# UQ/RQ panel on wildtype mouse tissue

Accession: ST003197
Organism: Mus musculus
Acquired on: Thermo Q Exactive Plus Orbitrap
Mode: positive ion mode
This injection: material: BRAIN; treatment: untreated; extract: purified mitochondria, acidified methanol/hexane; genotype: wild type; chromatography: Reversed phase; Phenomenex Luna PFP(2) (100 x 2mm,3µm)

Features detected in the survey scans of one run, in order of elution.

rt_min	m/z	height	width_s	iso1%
9.90	914.457	1.0e5	11	-
9.90	910.537	6.8e4	5	-
9.90	805.451	6.2e4	1	-
9.90	863.409	4.4e4	3	-
9.90	820.444	9.2e4	9	-
9.91	944.491	4.6e4	2	-
9.91	819.465	4.5e4	1	-
9.91	903.565	7.8e4	5	-
9.91	829.453	4.5e4	4	-
9.91	889.596	7.9e4	1	-
9.91	869.457	6.4e4	12	-
9.91	832.455	6.2e4	3	-
9.91	823.449	6.1e4	2	-
9.91	842.560	4.7e4	1	-
9.91	766.759	6.4e4	6	-
9.91	748.888	5.8e4	4	-
9.91	861.536	5.1e4	3	-
9.91	873.455	4.0e4	2	-
9.91	889.428	3.7e4	4	-
9.91	664.453	3.5e4	3	-
9.92	939.469	8.5e4	10	-
9.92	803.443	1.4e5	14	-
9.92	912.430	4.8e4	2	-
9.92	776.999	3.5e4	6	-
9.92	814.517	1.0e5	7	-
9.92	805.566	6.7e4	1	-
9.93	805.447	7.0e4	4	-
9.93	855.428	5.6e4	4	-
9.93	821.614	3.5e4	1	-
9.93	892.644	4.5e4	8	-
9.93	601.515	1.2e5	65	-
9.93	775.662	4.3e4	3	-
9.93	741.640	3.4e4	3	-
9.93	872.459	5.1e4	2	-
9.94	860.390	4.3e4	2	-
9.94	846.462	6.1e4	8	-
9.94	721.569	5.0e4	2	-
9.94	822.613	4.4e4	9	-
9.94	805.584	8.0e4	1	-
9.94	794.573	7.1e4	4	-
